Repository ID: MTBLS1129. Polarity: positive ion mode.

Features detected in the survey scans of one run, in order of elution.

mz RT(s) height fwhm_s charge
152.003 34 3.2e4 3 -
170.012 34 2.5e4 3 1
188.024 34 2.3e4 3 -
297.014 34 1.8e4 2 -
315.023 34 7.5e3 2 -
375.008 34 6.2e3 2 -
346.997 34 1.5e4 3 -
252.988 34 1.2e4 2 -
290.135 34 7.5e3 2 -
393.002 34 7.0e3 3 -
145.135 34 2.7e4 3 1
302.971 34 7.0e3 4 -
150.059 35 7.2e4 2 1
324.043 35 1.7e4 2 -
265.023 35 2.8e4 5 -
128.107 36 9.9e3 3 1
110.035 36 4.0e4 3 -
357.036 36 3.2e4 2 1
193.003 36 2.8e4 3 -
205.021 36 2.7e4 3 -
374.025 36 2.4e4 2 1
409.001 36 2.4e4 3 1
311.030 36 2.3e4 2 1
272.967 36 2.2e4 4 -
295.062 36 1.4e4 3 -
156.021 36 1.3e4 2 -
236.970 36 1.0e4 2 -
120.020 36 9.4e3 3 -
108.514 36 8.5e3 3 -
94.040 36 6.4e3 3 -
138.671 36 6.2e3 2 -
237.989 36 2.2e4 3 -
117.519 36 1.1e4 3 -
239.009 37 7.5e3 3 -
499.028 37 7.0e3 3 1
166.071 38 6.8e3 3 -
404.015 38 7.1e3 4 1
347.023 38 6.8e3 3 -
156.041 39 7.7e3 17 2
282.119 40 1.2e4 3 -
405.208 40 1.5e4 3 1
136.014 41 3.1e4 2 -
158.154 41 1.0e4 4 -
209.021 41 6.9e3 3 -
130.050 41 4.8e4 3 -
236.995 41 3.3e4 3 -
232.013 41 1.3e4 4 -
273.038 41 1.1e4 4 -
269.529 41 7.7e3 3 2
84.044 41 6.9e3 3 -
241.153 42 9.5e3 4 1
320.029 42 9.4e3 3 -
167.997 42 7.8e3 3 -
250.093 42 7.8e3 5 1
198.025 42 6.2e3 3 -
241.156 42 9.6e3 5 1
223.032 42 8.7e3 5 -
279.092 44 6.7e3 3 -
128.951 45 1.8e4 80 -
249.152 45 1.1e4 6 -
281.086 45 1.1e4 5 -
236.070 45 1.8e4 4 -
202.180 46 5.7e4 4 1
154.990 46 6.6e3 33 -
141.959 46 3.0e4 77 -
206.048 47 6.3e3 6 -
218.151 48 6.9e3 22 1
113.034 49 2.5e4 6 -
278.573 49 9.3e3 7 -
346.019 49 7.6e3 6 -
181.025 49 6.9e3 4 -
364.064 49 9.5e3 9 -
347.038 49 7.2e3 7 -
171.535 50 1.7e4 6 2
261.057 50 1.3e4 8 -
330.034 50 7.7e3 6 -
203.007 50 1.4e4 4 -
313.051 50 1.2e4 6 1
152.057 50 5.8e4 8 -
264.051 50 6.5e3 5 2
329.028 51 6.4e4 6 -
162.529 51 1.3e4 7 2
192.008 51 6.4e3 6 -
464.095 51 1.4e4 3 1
268.060 51 1.3e4 3 -
118.065 52 1.6e4 4 -
95.050 52 5.9e4 4 1
91.054 52 5.9e4 4 1
266.033 52 5.0e4 4 -
204.063 52 2.1e4 4 1
401.102 52 1.6e4 4 -
121.064 52 1.4e4 4 1
317.998 52 1.2e4 6 1
283.024 52 1.3e4 5 -
250.054 52 6.8e3 4 -
220.026 53 6.5e3 8 -
327.030 53 7.6e3 4 -
236.070 53 1.5e4 5 -
230.187 54 7.5e3 5 -
279.092 54 8.0e3 13 -
189.007 55 1.0e4 3 -
216.053 55 3.0e4 4 1
132.102 56 3.4e4 3 1
86.097 56 3.3e4 3 1
216.056 56 2.8e4 3 1
236.073 57 1.7e4 5 -
255.945 58 6.8e3 14 -
142.122 58 1.1e4 2 1
176.037 58 7.5e3 4 -
234.065 60 1.2e4 4 1
200.076 60 1.0e4 4 1
86.098 60 5.6e4 3 1
432.236 60 3.8e4 3 1
301.143 60 3.4e4 3 -
347.149 60 3.2e4 3 1
319.153 60 2.3e4 3 -
470.185 60 2.0e4 2 1
399.111 60 1.6e4 3 1
364.139 60 1.0e4 3 -
385.127 60 8.2e3 7 -
454.216 60 7.9e3 3 1
275.090 60 7.8e3 5 -
300.006 61 8.3e3 5 1
241.980 61 3.8e4 2 -
88.952 61 2.8e4 1 -
141.001 61 2.4e4 1 -
198.940 61 1.9e4 2 -
77.038 61 1.8e4 1 -
194.153 61 1.3e4 6 -
318.878 61 1.2e4 3 -
350.835 61 1.2e4 3 -
91.054 61 1.1e4 1 -
280.095 61 7.1e3 3 -
613.158 63 1.2e4 6 1
279.092 63 7.2e3 12 -
345.031 63 1.1e4 4 2
484.117 63 6.9e3 5 -
326.057 63 2.6e4 4 2
189.007 66 1.1e4 3 1
257.979 69 6.3e3 3 -
130.967 70 1.5e4 77 -
255.942 70 8.8e3 2 -
236.073 71 2.5e4 4 -
257.975 71 7.0e3 3 -
156.041 73 7.4e3 51 -
165.047 74 7.4e3 44 -
158.961 75 7.6e3 29 -
185.023 75 6.4e3 19 -
268.103 76 1.8e4 5 1
136.062 76 9.9e3 6 -
348.069 77 9.9e3 6 1
130.065 77 9.8e3 4 1
175.086 77 7.9e3 3 1
203.082 78 3.6e4 4 1
221.093 78 2.6e4 3 1
218.142 78 3.6e4 4 -
159.968 79 1.1e4 53 -
110.008 83 3.0e4 76 -
279.092 84 6.2e3 9 -
158.027 84 3.1e4 53 -
255.945 85 9.2e3 14 -
255.942 87 8.2e3 3 -
229.152 88 6.9e3 4 -
284.099 88 6.3e3 6 -
152.056 89 3.4e4 6 1
306.080 89 1.0e4 7 -
353.040 89 2.2e4 6 1
159.027 89 1.3e4 8 -
559.150 89 7.1e4 4 1
220.999 89 1.6e4 6 1
371.050 89 7.3e3 6 1
229.155 89 6.9e3 3 -
316.054 91 4.3e4 2 1
241.980 91 3.5e4 2 -
362.889 91 3.2e4 2 -
88.952 91 2.7e4 1 -
478.831 91 2.0e4 2 -
77.038 91 1.7e4 2 -
198.939 91 1.5e4 1 -
100.113 91 1.2e4 1 -
350.833 91 1.1e4 2 -
88.021 91 1.1e4 1 -
280.096 91 9.9e3 2 -
382.073 91 8.5e3 1 -
214.091 92 7.4e4 77 1
255.945 93 9.2e3 11 -
236.070 94 3.1e4 47 -
279.096 97 6.2e3 2 -
173.078 100 4.5e4 5 1
118.122 103 1.0e4 45 -
290.945 104 9.6e3 51 -
203.034 104 1.0e4 32 -
187.056 104 6.6e3 50 -
128.019 104 2.2e4 53 -
273.955 104 1.4e4 52 -
79.018 104 9.0e3 50 -
220.023 104 8.0e3 24 -
160.987 105 1.6e4 51 -
255.945 105 9.0e3 8 -
134.117 106 1.3e4 8 1
188.066 107 5.4e4 3 1
275.077 107 1.3e4 3 -
291.050 107 9.3e3 3 -
375.115 107 8.8e3 4 1
293.075 107 6.9e3 3 1
137.045 107 2.3e4 4 -
257.979 107 7.6e3 3 -
185.023 108 8.0e3 14 -
139.018 108 7.5e3 52 -
255.942 108 8.4e3 5 -
167.013 109 8.7e3 52 -
262.166 110 7.6e3 2 -
174.054 110 2.6e4 3 1
150.054 110 9.2e3 3 -
136.075 110 3.8e4 3 -
118.065 110 2.5e4 3 -
94.065 110 1.8e4 3 -
120.044 110 1.3e4 3 1
293.044 110 9.2e3 3 1
594.302 110 7.4e3 2 1
163.086 110 6.6e3 3 -
117.057 111 7.7e3 3 -
355.039 112 2.5e4 2 -
630.084 112 1.9e4 2 1
334.519 112 1.0e4 2 -
668.028 112 7.2e3 2 -
346.034 112 3.0e4 2 2
542.068 112 2.3e4 2 1
327.061 112 2.1e4 2 2
653.111 112 1.7e4 2 1
173.164 112 1.1e4 2 1
338.048 112 7.5e3 2 2
278.071 112 7.5e3 2 -
255.945 112 7.2e3 3 -
388.011 112 7.2e3 2 2
112.050 113 2.3e4 2 -
413.202 113 1.1e4 3 1
152.056 113 2.8e4 2 -
354.030 113 1.9e4 3 -
153.040 113 1.2e4 2 -
550.117 113 9.8e3 2 -
454.182 113 6.5e3 3 -
479.580 113 1.7e4 2 2
669.105 113 1.4e4 3 1
498.553 113 1.1e4 2 2
310.176 113 6.7e3 8 -
254.161 114 8.9e3 3 -
263.068 114 1.3e4 3 -
267.029 114 1.8e4 3 -
204.033 114 1.6e4 3 -
654.095 114 1.3e4 2 1
453.064 114 9.1e3 2 -
245.058 114 8.0e3 3 -
388.087 114 7.7e3 2 -
286.574 114 7.0e3 2 -
369.110 114 7.2e4 2 1
120.336 114 6.9e4 3 -
149.060 114 4.5e4 3 1
102.046 114 4.2e4 2 -
91.054 114 3.4e4 3 1
119.071 114 2.9e4 3 -
572.137 114 2.4e4 2 -
120.879 114 2.3e4 2 -
131.049 114 2.0e4 2 -
93.069 114 2.0e4 2 1
77.038 114 1.9e4 2 1
302.002 114 1.3e4 3 1
188.067 114 1.3e4 3 1
534.192 114 1.2e4 2 1
234.059 114 1.2e4 3 1
117.057 114 1.2e4 2 -
333.990 114 1.2e4 3 -
391.093 114 1.0e4 2 1
247.128 115 2.4e4 2 1
491.585 115 6.2e3 2 2
279.096 115 1.0e4 2 -
573.142 115 9.4e3 3 1
589.138 115 6.7e3 2 1
372.101 115 6.3e3 2 1
306.051 116 8.6e3 2 -
357.248 116 2.7e4 2 1
367.149 116 2.5e4 2 1
244.165 116 3.2e4 2 1
336.069 116 1.4e4 2 -
179.128 116 1.1e4 2 2
440.088 116 9.0e3 2 2
440.966 116 6.5e3 3 -
459.063 116 6.2e3 2 -
441.216 117 7.3e3 2 2
587.618 117 6.3e3 1 3
295.151 117 1.2e4 2 1
480.254 117 9.4e3 2 -
156.040 117 6.6e3 6 -
386.687 117 6.6e3 2 2
240.102 118 8.9e3 2 -
250.093 118 2.9e4 2 -
488.235 118 2.7e4 2 1
342.165 118 2.3e4 2 1
574.127 118 3.1e4 2 1
306.543 118 1.2e4 2 2
263.596 118 7.4e3 2 -
305.086 119 1.3e4 2 -
173.164 119 1.3e4 2 -
314.128 119 7.8e3 2 -
328.695 119 7.0e3 2 2
465.702 119 7.5e3 2 -
430.206 119 6.7e3 2 2
509.219 119 1.3e4 2 2
487.239 119 7.2e3 2 2
370.205 120 9.5e3 2 3
237.087 120 4.0e4 2 -
146.060 120 1.5e4 2 -
220.060 120 1.4e4 2 -
192.066 120 9.1e3 2 -
174.054 120 7.6e3 2 -
202.013 120 6.4e3 70 -
600.347 120 9.7e3 2 1
546.804 120 2.0e4 2 2
377.524 120 1.3e4 1 3
381.699 121 1.1e4 2 -
279.095 121 5.6e4 1 -
316.054 121 3.1e4 1 -
88.952 121 2.8e4 1 -
198.940 121 1.7e4 1 -
88.021 121 1.0e4 2 -
231.907 121 7.6e3 5 -
77.037 121 7.5e3 1 -
374.876 121 8.0e3 3 -
348.103 122 2.3e4 2 1
255.945 123 1.1e4 4 -
173.164 123 3.6e4 2 1
156.138 123 2.5e4 2 1
472.239 123 1.7e4 2 -
247.128 123 7.9e3 2 -
311.124 124 2.0e4 2 1
295.127 124 8.8e3 2 1
218.151 124 6.4e3 4 -
143.997 125 7.7e4 24 -
360.201 125 4.0e4 2 3
539.799 125 7.8e3 2 2
185.022 125 7.6e3 72 -
513.094 125 9.2e3 2 -
318.168 125 7.1e3 2 2
220.117 127 1.5e4 2 -
239.085 127 9.5e3 2 -
261.067 127 7.4e3 2 -
195.123 127 8.8e3 2 -
233.077 127 7.5e3 2 -
424.215 127 9.5e3 1 -
262.130 128 1.3e4 2 -
252.071 128 1.8e4 2 -
424.193 129 1.4e4 2 2
247.128 129 2.5e4 2 -
450.262 129 2.1e4 2 2
461.255 129 7.8e3 2 2
236.070 129 6.5e3 2 -
160.986 129 1.4e4 126 -
431.535 130 1.0e4 2 3
139.018 130 9.2e3 127 -
635.801 130 7.0e3 2 2
207.109 132 9.4e3 2 -
543.622 132 8.2e3 2 3
89.530 132 6.3e3 1 -
201.043 132 1.7e4 2 -
98.536 132 8.3e3 3 -
506.927 133 6.6e3 2 3
334.161 133 1.0e4 2 1
254.135 133 8.9e3 3 -
173.081 133 6.6e3 2 -
417.245 133 5.2e4 2 1
297.169 133 3.8e4 2 2
482.758 133 1.1e4 2 2
187.180 134 9.4e3 2 -
365.213 134 1.9e4 3 2
472.756 134 1.6e4 2 2
576.610 134 7.0e3 2 3
302.195 134 2.6e4 2 1
485.358 134 1.4e4 2 1
586.341 135 8.1e3 2 2
415.260 135 7.8e3 2 -
337.216 135 7.8e3 2 -
391.230 136 4.4e4 2 3
229.155 136 2.5e4 2 -
296.133 136 7.2e3 2 -
142.976 136 2.4e4 24 -
553.952 137 1.5e4 2 3
467.241 137 7.7e3 3 3
400.223 137 6.8e3 2 2
187.180 137 7.5e4 2 1
383.562 137 1.0e4 2 3
500.925 137 3.4e4 2 3
385.431 137 8.4e3 2 2
340.684 137 6.7e3 3 2
513.570 138 7.7e3 2 3
385.681 138 7.3e3 2 -
272.936 138 6.6e3 7 -
136.062 138 3.3e4 2 1
239.149 138 1.2e4 2 -
320.078 138 1.1e4 2 -
272.933 138 6.6e3 9 -
